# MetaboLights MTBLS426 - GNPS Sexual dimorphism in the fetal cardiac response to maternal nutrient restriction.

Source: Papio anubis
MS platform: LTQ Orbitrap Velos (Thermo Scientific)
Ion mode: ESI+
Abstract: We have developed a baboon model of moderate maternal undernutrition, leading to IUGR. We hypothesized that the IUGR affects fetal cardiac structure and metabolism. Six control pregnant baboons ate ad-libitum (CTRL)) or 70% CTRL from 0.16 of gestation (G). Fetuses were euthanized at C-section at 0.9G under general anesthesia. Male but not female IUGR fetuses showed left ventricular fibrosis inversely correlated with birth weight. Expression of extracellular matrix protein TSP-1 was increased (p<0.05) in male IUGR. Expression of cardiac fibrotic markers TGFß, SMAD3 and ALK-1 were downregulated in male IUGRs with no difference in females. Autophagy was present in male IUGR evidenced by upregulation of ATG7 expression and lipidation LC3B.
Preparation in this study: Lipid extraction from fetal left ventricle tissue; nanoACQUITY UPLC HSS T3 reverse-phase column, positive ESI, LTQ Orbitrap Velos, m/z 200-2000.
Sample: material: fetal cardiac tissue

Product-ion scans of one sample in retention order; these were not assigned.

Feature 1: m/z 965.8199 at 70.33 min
949.046:79.1
948.051:100.0
947.083:33.2
916.907:19.9
906.788:19.5
905.794:29.7
709.628:30.4
708.631:21.3
666.614:24.6
665.816:16.4
642.831:27.4
604.748:71.9
603.644:61.1
587.727:20.4
577.590:32.7
563.567:14.4
551.649:20.1
414.243:30.9

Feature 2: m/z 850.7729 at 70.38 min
833.895:36.3
832.953:6.3
605.658:15.4
604.667:13.6
603.675:3.7
579.619:82.1
578.635:81.2
577.639:100.0
576.646:75.9
575.639:21.2
553.630:2.3
552.616:3.5
551.598:87.1
550.625:97.4
549.638:32.1

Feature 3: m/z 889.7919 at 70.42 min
872.943:100.0
871.965:36.8
854.989:9.1
604.685:13.7
603.678:14.5
602.630:22.9
601.638:25.3
600.690:11.0
592.691:25.0
591.695:36.0
590.671:26.3
589.673:22.2
588.680:9.8
579.679:11.1
577.644:15.4
559.688:7.6
551.617:16.7
533.619:8.1

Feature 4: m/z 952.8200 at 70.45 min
935.942:100.0
934.934:66.2
917.897:7.2
916.914:3.6
679.686:5.2
678.723:6.2
655.700:10.5
654.689:14.7
653.680:27.3
652.693:34.2
651.716:12.5
605.666:11.1
604.690:17.0
603.690:17.4
602.671:19.6
601.672:7.9
577.641:3.3
576.644:6.6

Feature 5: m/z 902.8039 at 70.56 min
886.930:2.5
885.925:37.3
885.076:63.4
868.047:4.9
867.053:8.3
630.829:2.6
605.612:19.5
604.610:62.0
603.709:75.4
603.026:100.0
602.332:94.2

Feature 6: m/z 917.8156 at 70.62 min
900.931:40.6
899.954:59.9
899.056:30.1
883.197:7.7
857.873:100.0
786.645:20.7
661.770:15.6
647.585:8.8
639.772:10.1
635.761:8.1
618.627:23.7
617.778:8.8
611.649:8.2
601.626:60.7
577.737:45.8
576.713:8.7
575.641:54.3
557.601:8.2

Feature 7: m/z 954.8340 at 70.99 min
937.976:59.2
936.976:100.0
920.051:5.0
918.991:6.3
681.726:5.0
680.695:9.8
656.706:6.3
655.712:14.9
654.707:36.4
653.696:15.5
652.679:5.3
608.710:11.1
607.700:12.6
606.775:7.9
605.655:9.8
604.680:22.0
603.719:12.5
578.668:6.0

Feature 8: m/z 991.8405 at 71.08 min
975.089:100.0
974.410:45.0
973.466:13.6
962.586:11.8
932.854:16.7
856.990:22.5
735.728:88.9
711.716:13.6
709.661:32.2
708.670:19.2
707.576:83.4
704.726:22.3
694.648:13.3
644.828:16.1
642.853:13.2
579.821:31.1
577.679:13.5
413.237:77.3

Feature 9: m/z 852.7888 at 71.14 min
835.875:11.2
581.707:2.5
580.628:2.4
579.607:100.0
578.631:84.6
577.633:24.7
553.587:60.1
552.613:60.7
551.646:21.8
550.610:2.9

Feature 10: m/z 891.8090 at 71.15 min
874.979:100.0
874.087:67.5
760.786:35.7
618.727:48.8
617.780:48.1
604.720:77.8
603.617:38.0
602.743:47.9
594.692:41.8
593.806:60.9
592.748:83.8
591.634:64.8
590.656:80.8
589.569:37.8
577.639:29.2
551.672:71.1
533.710:39.1
341.363:39.7

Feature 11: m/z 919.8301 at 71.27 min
902.980:31.8
902.012:42.8
860.558:20.3
859.880:53.5
788.815:27.5
663.726:21.6
649.710:11.4
622.778:11.2
619.864:10.0
618.695:9.9
605.749:13.2
603.744:46.7
579.729:25.8
577.629:100.0
575.634:17.7
565.539:12.5
551.775:15.6
313.345:9.4

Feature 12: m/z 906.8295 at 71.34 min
889.975:71.6
889.103:15.1
871.855:9.9
649.665:8.6
632.763:8.0
627.768:10.4
625.676:27.7
623.648:20.3
621.622:10.8
609.698:16.6
608.701:35.1
607.688:66.2
606.680:93.8
605.685:100.0
604.678:76.7
603.677:51.5
602.647:15.4
601.620:9.0

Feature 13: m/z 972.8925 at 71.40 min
972.902:100.0
955.931:15.6
955.028:30.7
717.696:11.0
716.856:11.6
691.720:9.0
690.691:8.8
689.610:7.5
687.865:7.7
669.650:26.4
668.726:9.0
667.574:7.8
651.679:12.4
627.821:21.2
625.695:7.8
603.732:16.0
579.579:13.3
577.729:12.2

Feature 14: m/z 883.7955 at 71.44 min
866.057:9.4
627.722:39.3
626.708:100.0
625.709:40.1
604.709:9.5
603.681:28.3
602.708:62.4
601.709:47.2
600.706:33.7
599.688:56.8
598.695:94.2
597.692:42.5
580.744:7.3
579.714:7.9
578.722:3.9
577.675:4.7
576.681:11.1
575.653:4.8

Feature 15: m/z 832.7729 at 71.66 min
816.013:7.5
814.908:4.6
773.753:15.2
649.698:3.8
576.570:2.6
575.639:100.0
551.721:3.1
547.768:4.1
240.295:13.3
184.051:8.8

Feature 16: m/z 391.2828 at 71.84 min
373.435:4.4
279.165:94.0
261.219:9.6
167.013:24.7
148.992:100.0
113.066:26.0
71.105:11.8

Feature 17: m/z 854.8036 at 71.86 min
719.825:3.5
714.592:3.5
581.541:59.9
580.536:45.6
579.533:11.1
553.509:29.5
552.504:35.4
551.499:8.6
493.812:3.7
314.118:3.5
268.275:4.5
242.229:4.0
240.238:5.6
239.237:10.1
185.077:5.6
184.073:100.0
109.099:3.9
95.085:10.6

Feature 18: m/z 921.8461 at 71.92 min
904.996:58.5
904.002:78.6
893.919:11.9
886.902:16.2
861.953:20.1
790.795:14.4
665.827:11.3
639.728:19.0
621.706:12.5
620.708:11.8
605.778:89.3
604.731:12.9
580.969:18.1
579.755:80.5
577.790:100.0
576.584:77.3
575.704:26.4
313.384:19.2

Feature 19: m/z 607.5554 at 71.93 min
532.623:22.8
342.346:18.5
341.319:16.5
323.303:8.2
322.299:17.9
321.319:13.7
268.249:32.2
267.241:59.7
266.264:91.6
265.255:100.0
249.245:14.7
248.240:23.3
247.220:26.7
165.101:8.9
151.071:12.8
149.043:10.1
137.051:10.6
135.021:11.3

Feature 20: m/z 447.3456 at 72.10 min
429.445:3.0
307.196:35.5
289.136:100.0
287.815:4.0
167.001:2.1
148.953:7.7
141.050:82.4
99.121:21.9
85.038:25.1

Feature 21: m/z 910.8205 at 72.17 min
893.843:11.2
653.652:16.0
630.652:3.6
629.625:7.6
628.620:3.2
627.631:20.6
626.590:15.4
625.597:100.0
604.631:2.1
603.636:2.8
565.640:11.4
268.260:6.3

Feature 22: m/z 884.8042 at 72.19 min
868.963:11.3
868.042:6.6
825.782:3.7
629.612:5.2
628.693:100.0
627.699:41.7
603.717:6.4
602.665:7.3
601.643:12.7
600.636:73.8
599.643:34.8
341.377:3.7
269.313:4.3
268.332:7.6
241.267:4.5
240.239:10.3

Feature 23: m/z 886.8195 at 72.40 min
870.975:34.7
869.830:15.0
827.717:4.1
631.649:6.3
630.714:62.4
629.754:27.0
614.700:6.5
607.037:3.6
605.778:14.8
604.721:18.5
603.724:23.4
602.682:100.0
601.703:47.6
600.769:5.3
588.750:3.5
566.663:24.6
565.628:16.8
504.542:4.9

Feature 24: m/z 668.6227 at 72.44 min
651.783:14.7
650.794:10.2
632.755:2.4
592.691:3.2
371.426:76.5
370.383:100.0
369.367:41.2
311.388:3.2
283.331:2.8

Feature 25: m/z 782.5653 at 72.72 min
764.777:2.2
724.702:4.8
723.612:97.9
722.698:14.1
641.665:7.3
599.612:22.4
537.688:2.8
526.564:4.2
523.624:2.9
509.594:4.1
413.296:2.5
184.005:100.0

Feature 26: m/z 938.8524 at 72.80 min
922.049:31.0
921.311:3.7
878.760:3.9
682.716:3.9
681.709:20.6
658.809:4.6
657.751:8.2
655.730:10.6
654.724:7.8
653.701:100.0
637.737:10.3
627.702:4.5
626.686:4.1
625.688:14.4
599.740:4.3
597.693:5.1
593.743:68.0
311.274:4.7

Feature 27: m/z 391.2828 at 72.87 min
373.379:3.6
279.137:92.1
261.150:11.1
166.948:21.9
148.986:100.0
113.079:25.9

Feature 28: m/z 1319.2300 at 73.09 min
1302.237:70.0
1301.093:100.0
1290.114:20.9
1283.387:16.0
1277.385:18.1
1274.352:24.3
1261.313:35.0
1257.625:23.0
1227.458:16.6
1225.096:13.9
1154.281:15.1
1127.119:17.8
1117.410:21.5
1116.674:25.1
1017.954:22.2
888.344:17.4
760.544:32.2
707.915:21.8

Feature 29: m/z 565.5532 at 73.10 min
548.522:34.3
547.536:47.6
529.539:12.2
505.479:13.6
309.321:100.0
297.334:48.9
281.346:36.9
257.261:9.6
253.143:48.1
239.272:19.0
211.220:9.1
197.138:13.7
183.145:18.9
169.160:18.3
154.977:21.2
141.141:11.9
127.104:13.8
123.124:13.5

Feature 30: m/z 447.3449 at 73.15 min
429.418:4.3
307.206:36.8
289.115:100.0
148.989:8.7
141.021:81.0
99.043:20.0
85.059:27.9

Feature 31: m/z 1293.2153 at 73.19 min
1277.203:12.7
1275.605:100.0
1274.415:28.4
1256.967:25.4
1238.726:18.4
1233.507:12.2
1190.802:14.3
1177.788:13.3
1094.352:10.7
1060.103:22.2
1040.117:24.0
1027.031:13.7
955.161:11.5
710.835:12.1
665.875:19.9
637.480:15.3
510.516:10.9
490.368:14.0

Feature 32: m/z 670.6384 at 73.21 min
654.842:8.2
653.746:38.7
652.713:100.0
635.523:6.2
634.629:7.1
624.686:6.8
610.491:12.7
546.637:6.4
536.400:6.6
523.677:11.7
414.448:11.7
411.389:8.7
397.398:10.1
371.429:21.7
369.425:19.9
322.275:6.1
303.283:8.8
283.230:8.8

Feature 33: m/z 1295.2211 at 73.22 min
1277.531:100.0
1264.887:52.0
1260.725:34.8
1259.428:100.0
1253.864:41.1
1249.827:42.3
1235.604:44.6
1194.375:39.3
1178.555:41.8
1061.129:37.6
1058.861:41.2
1044.102:44.0
1043.132:81.6
1041.198:27.7
1028.986:33.1
942.812:29.5
885.117:32.9
788.625:34.7

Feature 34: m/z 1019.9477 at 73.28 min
1002.037:21.3
961.709:8.6
811.938:8.4
757.801:11.0
743.869:9.8
737.777:56.3
731.832:23.6
723.869:7.1
717.828:11.0
703.865:7.0
697.858:19.1
689.770:27.4
663.704:9.9
651.798:65.1
649.785:20.7
635.615:6.8
623.729:6.7
369.357:100.0

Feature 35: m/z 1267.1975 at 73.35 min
1250.064:18.7
1249.309:100.0
1248.573:15.4
1238.105:14.0
1236.380:12.8
1233.282:11.0
1231.730:46.2
1207.532:25.2
1205.101:11.8
1177.508:18.8
1170.425:11.6
1103.105:15.8
1050.508:11.1
1033.021:14.3
910.780:20.6
757.876:11.2
744.688:16.3
630.819:11.6

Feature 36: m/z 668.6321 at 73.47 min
651.676:92.4
650.646:100.0
640.908:12.8
633.577:15.6
632.803:19.5
628.338:10.4
624.811:18.9
610.595:22.1
583.582:11.5
574.364:10.8
556.518:11.3
550.405:15.0
541.645:10.0
527.644:10.0
369.423:72.1
324.351:10.3
283.341:23.7
215.098:11.3

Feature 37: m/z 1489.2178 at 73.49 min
1472.691:84.7
1445.548:29.2
1444.717:30.0
1430.475:40.0
1429.872:30.2
1428.622:27.4
1374.487:61.6
1281.580:27.2
1256.529:100.0
1237.987:77.0
1234.013:43.2
1201.538:33.8
1098.047:28.9
1009.308:33.8
907.859:34.8
718.688:58.8
625.332:31.4
414.059:44.0

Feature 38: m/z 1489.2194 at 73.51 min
1471.647:100.0
1470.640:34.5
1452.421:32.3
1436.661:47.1
1431.653:27.2
1429.780:45.5
1426.631:42.1
1417.570:38.6
1414.968:29.0
1402.149:67.1
1375.760:27.9
1349.413:39.4
1329.642:29.7
1276.684:44.4
1235.401:47.6
942.072:32.2
786.949:31.0
782.894:87.0

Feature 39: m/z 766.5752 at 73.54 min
748.820:2.8
723.599:4.0
707.599:15.2
706.693:2.1
625.621:100.0
526.466:9.0
341.352:2.5
183.992:66.9

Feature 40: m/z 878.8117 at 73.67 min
861.934:10.2
605.654:73.8
604.703:5.8
581.630:3.6
580.599:3.1
579.630:92.0
578.642:10.3
577.598:100.0
551.695:2.5

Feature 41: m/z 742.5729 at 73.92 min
724.820:5.3
683.706:3.4
601.703:54.5
502.508:11.2
480.506:3.0
184.066:100.0

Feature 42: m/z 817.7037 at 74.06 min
800.983:3.6
799.829:29.8
774.702:3.6
758.764:20.9
757.752:3.1
676.667:4.2
186.060:7.7
185.022:28.3
184.010:100.0

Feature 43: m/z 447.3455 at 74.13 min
429.418:4.5
307.169:33.4
289.118:100.0
148.938:8.5
141.034:77.1
99.051:19.9
85.034:26.8

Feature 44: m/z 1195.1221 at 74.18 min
1178.850:6.7
1178.125:100.0
1176.823:14.8
1159.420:5.5
1023.361:8.0
986.229:6.2
953.869:4.8
897.584:4.9
886.053:9.9
785.426:5.0
729.387:10.6
619.576:4.9
613.758:9.9
551.653:6.1
481.586:6.6
461.565:8.4
369.318:7.0
331.373:6.1

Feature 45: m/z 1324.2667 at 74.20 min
1307.830:30.5
1306.445:100.0
1305.192:28.2
1294.151:14.7
1288.354:36.9
1280.331:17.4
1272.466:15.1
1265.381:18.0
1264.351:20.4
1210.095:13.9
1202.549:28.6
1098.197:18.2
1034.317:16.0
986.061:16.8
955.755:18.4
922.239:21.6
808.858:15.4
487.464:14.3

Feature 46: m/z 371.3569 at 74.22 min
289.256:72.6
288.311:56.9
261.304:65.2
260.264:41.6
259.278:94.4
258.283:49.8
245.191:87.2
244.168:100.0
235.176:60.9
234.181:47.2
220.248:40.0
204.163:39.8
176.188:43.9
162.058:61.0
148.022:42.4
147.015:40.3
136.082:41.4
135.106:50.4

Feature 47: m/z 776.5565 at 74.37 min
758.679:16.0
733.660:5.8
732.690:3.1
652.836:3.1
635.691:7.0
392.363:100.0
391.404:2.2
390.361:9.1
387.320:3.5
385.343:37.3
184.019:7.2

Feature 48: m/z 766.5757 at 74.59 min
748.712:2.2
723.619:5.8
707.625:20.8
625.626:100.0
624.679:2.8
526.413:7.8
183.981:55.2

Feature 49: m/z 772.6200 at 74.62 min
755.816:4.3
754.872:8.1
753.871:2.7
730.742:3.5
729.657:30.4
713.874:2.4
649.783:4.7
631.716:40.0
630.692:4.9
629.748:4.8
508.489:2.5
504.470:8.3
185.077:3.5
184.016:100.0

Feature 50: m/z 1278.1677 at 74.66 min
1261.441:67.6
1260.624:52.1
1259.936:100.0
1247.730:23.2
1243.258:62.1
1242.352:32.8
1236.470:33.6
1232.642:41.5
1193.662:40.2
1154.134:23.7
1069.201:24.6
1022.852:36.3
975.400:29.5
871.192:23.5
668.524:24.8
657.855:24.2
580.892:34.2
578.729:22.5

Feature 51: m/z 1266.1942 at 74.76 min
1249.887:6.1
1249.192:100.0
1247.842:5.0
1230.206:5.6
1206.463:5.2
1204.528:4.7
1188.842:7.7
1093.277:8.1
1009.976:5.0
893.951:4.5
872.987:4.2
826.051:4.5
807.039:4.5
724.914:5.7
687.953:4.3
599.659:8.0
360.446:4.2
272.253:4.8

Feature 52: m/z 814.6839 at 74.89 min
796.848:21.4
795.886:4.9
772.756:6.2
771.600:37.2
756.660:6.0
755.634:19.1
754.680:2.0
691.589:4.1
674.745:6.3
673.601:32.2
629.658:2.6
184.998:9.7
183.997:100.0

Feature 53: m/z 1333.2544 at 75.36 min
1317.521:3.7
1316.529:100.0
1315.500:25.9
1314.745:9.2
1234.318:7.2
1233.333:3.4
1092.284:5.7
1091.200:5.3
961.240:4.3
955.134:4.2
886.976:3.8
819.061:4.3
817.930:5.3
756.815:3.6
656.963:3.8
532.573:6.5
489.672:4.1
396.489:4.2

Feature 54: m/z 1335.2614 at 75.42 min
1319.066:6.1
1318.332:86.8
1275.345:4.0
1236.249:8.2
1168.328:5.1
1112.173:5.0
1038.110:5.4
1036.096:11.4
1034.035:4.9
1032.053:10.0
990.153:4.3
962.052:5.7
894.077:4.3
697.872:5.2
683.829:4.1
639.720:4.0
603.651:100.0
339.375:5.3

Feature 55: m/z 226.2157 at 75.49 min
210.097:6.7
209.244:44.2
208.198:100.0
198.246:18.9
167.058:26.6
166.164:96.3
165.107:2.2
151.960:4.7
142.132:30.4
128.131:14.6
123.090:2.0
122.075:2.2
121.130:2.4
115.032:3.1
86.075:69.6

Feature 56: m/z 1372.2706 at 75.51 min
1354.539:56.7
1353.583:100.0
1344.077:41.6
1336.817:26.4
1314.433:66.8
1283.391:59.8
1120.047:55.1
1068.782:36.6
1050.354:32.0
991.745:26.2
822.664:30.8
821.775:37.1
795.978:29.6
764.839:35.2
711.093:29.1
693.782:38.6
600.512:26.4
501.285:23.3

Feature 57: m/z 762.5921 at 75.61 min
744.857:3.1
719.651:5.8
621.653:10.3
378.423:7.6
186.018:10.4
185.000:20.2
184.054:100.0

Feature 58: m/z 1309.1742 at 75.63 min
1292.236:61.5
1210.432:4.1
1168.185:7.5
1142.407:5.8
1036.147:12.8
1010.045:6.6
1004.091:4.9
964.010:3.7
950.052:7.4
937.982:5.9
936.004:6.6
827.840:3.6
697.826:4.0
615.743:5.9
577.553:100.0
519.518:4.1
339.370:5.6
313.169:5.1

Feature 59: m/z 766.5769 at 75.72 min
749.702:2.3
723.673:8.4
707.712:27.7
625.703:100.0
624.872:3.6
526.434:6.6
184.020:52.3

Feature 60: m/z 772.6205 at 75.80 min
755.672:6.2
754.406:5.9
730.605:4.9
729.595:42.8
728.777:2.0
713.639:2.8
712.731:2.2
674.697:2.1
649.722:3.0
632.571:2.2
631.645:47.3
630.800:5.4
629.763:5.2
504.438:9.9
412.353:4.0
183.992:100.0
